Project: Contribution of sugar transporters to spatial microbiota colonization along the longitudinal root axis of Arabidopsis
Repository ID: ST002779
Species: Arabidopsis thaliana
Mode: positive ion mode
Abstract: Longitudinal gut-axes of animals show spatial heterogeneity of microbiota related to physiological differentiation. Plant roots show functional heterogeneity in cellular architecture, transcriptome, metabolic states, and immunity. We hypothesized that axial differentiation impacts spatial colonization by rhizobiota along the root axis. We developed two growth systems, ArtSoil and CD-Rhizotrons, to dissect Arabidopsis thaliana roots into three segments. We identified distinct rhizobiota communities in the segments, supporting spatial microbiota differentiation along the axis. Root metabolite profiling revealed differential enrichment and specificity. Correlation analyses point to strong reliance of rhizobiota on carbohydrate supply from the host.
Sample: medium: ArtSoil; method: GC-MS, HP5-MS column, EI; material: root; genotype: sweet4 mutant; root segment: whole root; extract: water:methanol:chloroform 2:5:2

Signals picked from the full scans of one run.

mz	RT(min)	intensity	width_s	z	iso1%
293.1	16.25	7.2e3	2	1	27
343.1	16.25	4.3e3	3	-	-
177.0	16.25	3.2e3	2	1	23
419.2	16.25	3.1e3	2	1	43
203.0	16.25	2.9e3	2	-	-
215.0	16.25	2.3e3	2	-	-
267.0	16.26	7.4e3	3	1	29
325.0	16.26	4.2e3	2	-	-
461.0	16.26	3.4e3	2	-	-
577.2	16.26	2.4e3	2	-	-
145.0	16.26	2.2e3	3	-	-
207.0	16.26	2.0e4	2	1	24
341.0	16.26	1.3e4	2	1	37
415.0	16.26	9.4e3	2	1	41
295.1	16.26	9.4e3	2	1	32
326.9	16.26	6.1e3	2	1	29
431.1	16.26	5.0e3	2	-	-
399.0	16.26	3.6e3	2	1	36
489.1	16.26	2.3e3	2	-	-
429.1	16.27	1.6e4	2	1	40
503.1	16.27	8.9e3	2	1	49
401.0	16.27	7.0e3	2	1	37
505.1	16.27	3.7e3	2	1	38
417.1	16.27	3.3e3	3	1	33
535.0	16.27	2.5e3	2	1	49
232.1	16.27	1.9e4	2	1	27
358.1	16.27	1.5e4	2	1	30
131.0	16.29	1.3e4	5	-	-
132.0	16.36	3.6e3	2	-	-
117.0	16.36	6.9e3	2	-	-
327.2	16.36	5.6e3	2	1	29
145.0	16.36	2.4e3	2	-	-
361.2	16.41	3.3e3	2	-	-
157.0	16.44	5.4e3	2	1	19
218.1	16.44	3.8e3	4	-	-
191.0	16.44	3.4e3	4	1	23
97.0	16.44	2.4e3	2	-	-
189.0	16.44	2.3e3	4	-	-
217.1	16.44	1.4e4	3	-	-
327.3	16.44	1.4e4	2	1	28
103.0	16.44	8.5e3	3	-	-
129.0	16.44	4.8e3	3	-	-
262.1	16.44	4.1e3	2	-	-
229.1	16.44	3.7e3	2	-	-
89.0	16.44	2.4e3	3	-	-
357.1	16.47	2.5e3	3	1	39
305.1	16.48	2.5e3	2	-	-
290.1	16.48	7.7e3	2	-	-
291.1	16.48	2.9e3	2	-	-
316.1	16.50	7.9e3	2	-	-
317.1	16.50	2.9e3	2	-	-
202.0	16.50	2.5e3	2	-	-
301.0	16.50	2.8e3	2	-	-
204.1	16.55	6.4e3	2	-	-
97.0	16.59	3.1e3	3	-	-
83.1	16.59	2.3e3	3	-	-
126.1	16.59	5.5e3	2	-	-
139.1	16.59	4.1e3	2	1	13
155.1	16.59	3.5e3	2	-	-
229.1	16.59	2.5e3	2	-	-
157.1	16.60	9.0e3	2	1	17
111.0	16.60	2.3e3	2	-	-
319.1	16.64	1.2e4	4	1	34
205.1	16.64	7.1e3	4	1	24
257.2	16.65	2.7e3	2	1	25
221.0	16.68	4.3e3	2	-	-
143.0	16.69	2.6e3	3	-	-
157.1	16.70	1.1e4	3	1	17
126.0	16.70	7.4e3	3	-	-
139.1	16.70	5.9e3	2	-	-
155.1	16.70	5.6e3	2	-	-
97.1	16.70	5.0e3	3	-	-
229.1	16.70	4.2e3	2	1	26
83.0	16.70	3.1e3	3	-	-
111.1	16.70	4.0e3	2	-	-
218.1	16.75	3.8e3	4	-	-
229.1	16.86	4.3e3	2	-	-
67.1	16.86	1.5e4	2	-	-
157.1	16.86	1.0e4	2	1	17
97.1	16.86	7.3e3	2	-	-
68.1	16.86	6.5e3	2	-	-
83.1	16.86	6.4e3	2	-	-
110.1	16.86	6.1e3	2	-	-
151.1	16.86	2.9e3	5	-	-
81.1	16.86	1.6e4	2	-	-
96.1	16.86	9.6e3	2	-	-
82.0	16.86	8.8e3	2	-	-
109.1	16.86	8.3e3	2	-	-
135.0	16.86	7.9e3	2	-	-
150.1	16.86	7.2e3	2	-	-
121.1	16.86	6.7e3	2	-	-
178.2	16.86	6.5e3	1	-	-
94.1	16.86	6.0e3	2	-	-
123.1	16.86	4.9e3	2	-	-
155.0	16.86	4.7e3	2	-	-
220.2	16.86	4.7e3	2	-	-
164.1	16.86	4.5e3	2	-	-
122.1	16.86	4.1e3	2	-	-
137.1	16.86	3.7e3	2	-	-
124.0	16.86	3.6e3	1	-	-
